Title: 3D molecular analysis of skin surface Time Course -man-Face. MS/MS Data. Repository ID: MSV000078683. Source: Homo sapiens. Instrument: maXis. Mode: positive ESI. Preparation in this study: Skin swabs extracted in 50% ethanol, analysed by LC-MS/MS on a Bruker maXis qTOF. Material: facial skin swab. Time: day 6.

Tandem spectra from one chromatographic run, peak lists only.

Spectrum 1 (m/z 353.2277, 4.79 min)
129.054, 50; 175.048, 63; 179.060, 72; 243.050, 68; 245.083, 83; 254.126, 78; 257.178, 83; 264.788, 74; 268.265, 67; 297.729, 67; 306.843, 61; 319.235, 54; 329.183, 74; 330.169, 79; 332.255, 46; 333.217, 81; 334.243, 78; 335.227, 70; 336.229, 85; 337.182, 55; 351.213, 141; 353.231, 1000

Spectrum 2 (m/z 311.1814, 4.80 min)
120.137, 92; 121.036, 124; 143.081, 97; 171.120, 82; 207.138, 82; 225.945, 120; 245.090, 103; 247.172, 82; 249.201, 88; 263.136, 107; 266.219, 88; 272.260, 92; 275.214, 90; 278.223, 77; 293.210, 92; 295.217, 75; 303.131, 88; 305.137, 79; 309.133, 118; 309.202, 118; 309.243, 94; 311.182, 1000

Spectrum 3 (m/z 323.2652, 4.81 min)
86.894, 154; 89.982, 160; 112.001, 188; 129.069, 157; 131.085, 130; 133.055, 150; 136.077, 154; 170.826, 130; 192.141, 201; 233.006, 177; 245.108, 154; 256.132, 160; 257.245, 133; 262.216, 856; 263.220, 201; 285.269, 154; 289.155, 157; 307.230, 147; 321.158, 157; 321.203, 334; 321.279, 143; 323.266, 1000

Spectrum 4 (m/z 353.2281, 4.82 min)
129.045, 205; 129.103, 205; 133.077, 224; 153.104, 169; 156.084, 132; 157.128, 178; 171.094, 196; 193.124, 237; 205.087, 247; 225.099, 160; 239.113, 169; 241.065, 137; 283.135, 183; 298.877, 210; 315.070, 160; 334.206, 142; 339.221, 187; 343.040, 155; 351.168, 164; 351.213, 457; 351.713, 164; 353.229, 1000

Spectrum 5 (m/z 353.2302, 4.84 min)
85.014, 207; 134.113, 179; 158.962, 240; 159.122, 279; 162.068, 257; 165.064, 268; 193.122, 235; 209.033, 341; 213.180, 184; 223.175, 235; 245.077, 235; 251.074, 307; 255.095, 184; 288.904, 173; 310.073, 207; 313.810, 235; 317.207, 229; 319.274, 196; 349.764, 212; 351.183, 196; 351.210, 508; 353.228, 1000

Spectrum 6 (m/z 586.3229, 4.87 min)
171.131, 165; 217.168, 153; 284.157, 185; 293.114, 189; 304.203, 161; 373.218, 157; 391.177, 169; 410.248, 153; 411.216, 181; 447.218, 173; 478.279, 177; 483.302, 165; 504.229, 153; 520.428, 169; 561.655, 245; 570.030, 193; 577.787, 153; 583.014, 301; 583.317, 173; 584.076, 205; 584.333, 257; 586.328, 1000

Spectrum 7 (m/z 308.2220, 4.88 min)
91.054, 200; 106.076, 239; 134.094, 306; 143.083, 200; 150.039, 239; 180.870, 211; 184.997, 355; 209.116, 194; 211.144, 272; 213.761, 217; 220.066, 233; 232.147, 233; 237.122, 200; 241.105, 261; 246.081, 306; 248.751, 278; 265.060, 278; 265.164, 256; 296.141, 239; 300.199, 233; 305.207, 211; 308.222, 1000

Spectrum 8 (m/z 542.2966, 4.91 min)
125.098, 267; 190.041, 219; 237.104, 224; 243.126, 229; 318.285, 205; 325.161, 243; 349.298, 209; 378.190, 343; 417.197, 229; 457.248, 243; 457.899, 209; 480.484, 209; 498.491, 276; 507.486, 271; 515.960, 262; 516.629, 214; 526.305, 209; 529.245, 233; 539.283, 229; 539.385, 252; 540.304, 490; 542.295, 1000

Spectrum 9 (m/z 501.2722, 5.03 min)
102.057, 102; 226.952, 93; 231.862, 98; 233.143, 91; 265.161, 96; 303.107, 76; 311.164, 81; 426.215, 78; 437.191, 87; 437.306, 78; 458.449, 93; 459.268, 81; 462.704, 80; 469.894, 76; 470.567, 81; 475.515, 89; 493.936, 83; 498.587, 94; 498.920, 100; 499.260, 83; 499.600, 115; 501.272, 1000

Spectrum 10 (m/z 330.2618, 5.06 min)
97.102, 740; 104.071, 980; 122.083, 1000; 136.949, 760; 138.079, 760; 147.073, 260; 178.956, 720; 235.089, 560; 247.132, 680; 254.000, 480; 266.232, 880; 276.077, 840; 281.871, 480; 286.178, 800; 291.159, 680; 293.029, 760; 293.210, 520; 301.132, 460; 311.224, 700; 313.158, 800; 315.926, 480; 316.287, 540

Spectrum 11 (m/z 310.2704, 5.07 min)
93.067, 97; 105.064, 155; 123.039, 119; 156.121, 173; 173.126, 47; 202.088, 137; 233.231, 79; 249.738, 173; 274.254, 219; 275.207, 162; 304.866, 108; 308.128, 97; 308.205, 104; 310.271, 1000

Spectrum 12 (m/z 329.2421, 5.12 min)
98.985, 448; 122.056, 187; 122.138, 280; 130.048, 336; 174.993, 430; 200.197, 248; 219.170, 196; 238.227, 266; 252.985, 224; 262.255, 210; 264.265, 192; 265.281, 224; 292.265, 308; 294.279, 1000; 295.292, 664; 311.224, 210; 312.215, 206; 312.288, 397; 313.284, 308; 327.195, 972; 327.275, 411; 329.238, 201

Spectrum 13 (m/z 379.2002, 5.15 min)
100.114, 68; 133.087, 54; 155.103, 61; 171.140, 66; 235.957, 51; 277.215, 59; 294.172, 70; 294.923, 54; 316.159, 56; 319.157, 56; 324.179, 80; 335.183, 54; 341.156, 64; 344.243, 73; 350.210, 73; 354.968, 58; 373.930, 64; 376.173, 66; 376.691, 56; 377.187, 86; 377.222, 176; 379.200, 1000

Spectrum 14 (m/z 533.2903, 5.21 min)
171.136, 63; 197.125, 66; 217.095, 65; 230.108, 69; 230.156, 61; 249.160, 65; 297.173, 62; 315.681, 63; 425.500, 56; 429.240, 56; 467.249, 59; 481.505, 59; 489.281, 75; 507.730, 68; 515.287, 98; 522.302, 63; 522.828, 94; 523.037, 63; 530.350, 69; 530.810, 117; 531.226, 58; 533.291, 1000

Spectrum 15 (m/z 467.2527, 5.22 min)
147.075, 94; 171.140, 178; 201.087, 63; 202.082, 63; 249.141, 76; 251.165, 78; 253.007, 86; 329.168, 104; 339.129, 68; 350.191, 74; 414.686, 74; 421.241, 84; 439.970, 104; 455.272, 88; 461.065, 82; 461.548, 139; 465.243, 106; 465.260, 90; 465.272, 80; 465.336, 68; 465.735, 88; 467.254, 1000

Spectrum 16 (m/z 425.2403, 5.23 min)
121.005, 105; 121.062, 105; 123.078, 96; 171.138, 116; 172.142, 116; 191.044, 96; 215.076, 139; 241.179, 116; 254.244, 87; 287.185, 94; 316.191, 94; 349.190, 89; 361.257, 96; 362.166, 83; 377.142, 96; 377.873, 119; 391.260, 94; 405.268, 81; 421.891, 139; 423.231, 264; 423.716, 105; 425.241, 1000

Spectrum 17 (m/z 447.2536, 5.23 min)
121.038, 77; 149.063, 99; 171.136, 57; 188.784, 61; 264.931, 81; 307.171, 49; 309.198, 91; 333.068, 49; 365.004, 91; 371.167, 65; 381.239, 81; 387.235, 57; 399.193, 45; 411.297, 49; 415.465, 32; 429.232, 55; 431.247, 69; 439.819, 32; 445.052, 93; 445.246, 172; 445.749, 136; 447.256, 1000

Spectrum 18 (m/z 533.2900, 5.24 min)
77.014, 122; 219.120, 143; 221.137, 113; 263.150, 128; 274.155, 107; 295.183, 131; 303.204, 122; 355.207, 107; 371.213, 125; 445.775, 143; 462.263, 128; 469.178, 140; 478.235, 122; 498.342, 110; 500.294, 143; 511.017, 173; 513.946, 125; 522.691, 110; 529.960, 196; 530.808, 185; 530.964, 137; 533.295, 1000

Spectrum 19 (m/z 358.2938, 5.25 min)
90.950, 44; 123.081, 60; 127.114, 80; 156.916, 46; 197.192, 63; 245.082, 52; 275.164, 55; 279.244, 57; 283.122, 55; 298.114, 47; 298.255, 57; 299.216, 48; 300.235, 54; 304.130, 72; 315.197, 52; 321.147, 51; 338.213, 52; 350.735, 54; 355.418, 46; 356.232, 63; 356.280, 146; 358.295, 1000

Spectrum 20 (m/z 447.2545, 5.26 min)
91.048, 110; 135.838, 17; 203.102, 110; 253.175, 84; 259.135, 139; 280.176, 142; 283.916, 142; 293.128, 113; 337.102, 124; 342.830, 17; 381.270, 87; 404.836, 58; 406.925, 81; 407.118, 136; 409.167, 127; 429.842, 101; 444.331, 72; 444.801, 124; 445.237, 486; 445.739, 277; 447.260, 1000

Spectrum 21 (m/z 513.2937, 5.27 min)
133.107, 257; 137.137, 246; 157.015, 328; 171.132, 328; 187.106, 290; 285.151, 186; 308.138, 213; 343.217, 191; 397.239, 213; 428.148, 219; 445.254, 344; 453.218, 219; 457.248, 191; 466.922, 262; 468.071, 229; 502.795, 208; 510.806, 213; 510.945, 229; 511.285, 399; 511.351, 235; 511.788, 284; 513.295, 1000

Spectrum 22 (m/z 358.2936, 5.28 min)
79.013, 204; 130.075, 210; 144.162, 237; 161.137, 172; 193.133, 306; 200.008, 258; 220.924, 220; 246.075, 194; 268.203, 215; 273.908, 204; 278.243, 145; 286.686, 204; 294.274, 145; 299.163, 161; 299.221, 409; 302.096, 194; 334.025, 145; 335.820, 323; 339.302, 188; 343.258, 140; 356.266, 183; 358.291, 1000

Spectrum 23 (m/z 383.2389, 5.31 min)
119.974, 254; 156.074, 219; 163.854, 174; 178.190, 234; 179.100, 144; 188.063, 204; 188.230, 174; 207.147, 134; 225.114, 214; 255.171, 274; 271.178, 179; 305.200, 169; 313.204, 199; 346.666, 124; 354.218, 184; 364.662, 199; 365.160, 139; 367.279, 244; 381.229, 189; 381.263, 617; 381.332, 244; 383.243, 1000

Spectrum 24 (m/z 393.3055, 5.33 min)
110.071, 180; 122.023, 76; 134.976, 83; 151.077, 94; 156.077, 90; 167.039, 121; 216.090, 92; 218.075, 99; 268.259, 99; 271.129, 85; 281.146, 101; 290.241, 169; 291.257, 97; 321.165, 130; 333.203, 81; 335.310, 128; 336.310, 117; 337.267, 106; 355.065, 94; 357.801, 99; 374.276, 133; 393.309, 1000

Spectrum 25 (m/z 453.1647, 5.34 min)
97.062, 55; 111.085, 80; 134.999, 61; 209.163, 76; 225.147, 87; 227.166, 49; 228.159, 62; 231.181, 67; 239.159, 49; 302.134, 77; 340.663, 67; 371.268, 58; 373.161, 76; 399.305, 70; 409.302, 44; 415.348, 50; 425.234, 78; 433.872, 68; 450.224, 58; 451.263, 114; 451.458, 50; 453.169, 1000

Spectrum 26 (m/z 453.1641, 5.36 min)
104.065, 205; 106.054, 205; 119.084, 147; 166.064, 198; 205.118, 105; 209.169, 202; 227.093, 182; 239.165, 155; 246.153, 155; 249.151, 151; 273.184, 194; 338.247, 124; 383.193, 151; 385.186, 120; 411.483, 159; 429.971, 109; 433.047, 50; 448.937, 190; 451.221, 186; 451.279, 132; 451.462, 112; 453.167, 1000

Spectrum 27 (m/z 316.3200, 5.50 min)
106.072, 70; 123.090, 82; 137.131, 100; 166.037, 75; 228.739, 88; 259.151, 90; 276.914, 68; 277.146, 59; 277.222, 66; 279.244, 75; 293.926, 65; 296.282, 79; 314.180, 73; 314.268, 59; 314.317, 70; 316.321, 1000

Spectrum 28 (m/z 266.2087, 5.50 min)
87.009, 423; 181.125, 1000; 183.099, 712; 193.119, 827; 209.140, 750; 235.126, 846; 247.244, 769; 249.188, 616; 251.201, 635; 264.138, 750; 264.165, 923

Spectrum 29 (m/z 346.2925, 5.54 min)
122.082, 256; 164.079, 126; 237.150, 58; 245.772, 63; 268.836, 179; 276.228, 159; 285.188, 174; 297.142, 68; 303.194, 174; 305.103, 251; 305.130, 135; 316.346, 116; 323.128, 121; 328.289, 159; 328.324, 101; 342.126, 179; 344.137, 232; 344.324, 72; 346.295, 1000

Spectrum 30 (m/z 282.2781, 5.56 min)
99.081, 65; 145.059, 45; 151.956, 41; 179.878, 41; 211.211, 41; 213.215, 51; 219.140, 71; 229.203, 33; 250.141, 38; 252.270, 128; 262.194, 55; 264.277, 47; 264.798, 54; 265.239, 15; 265.274, 41; 267.949, 37; 275.263, 38; 280.192, 55; 282.278, 1000
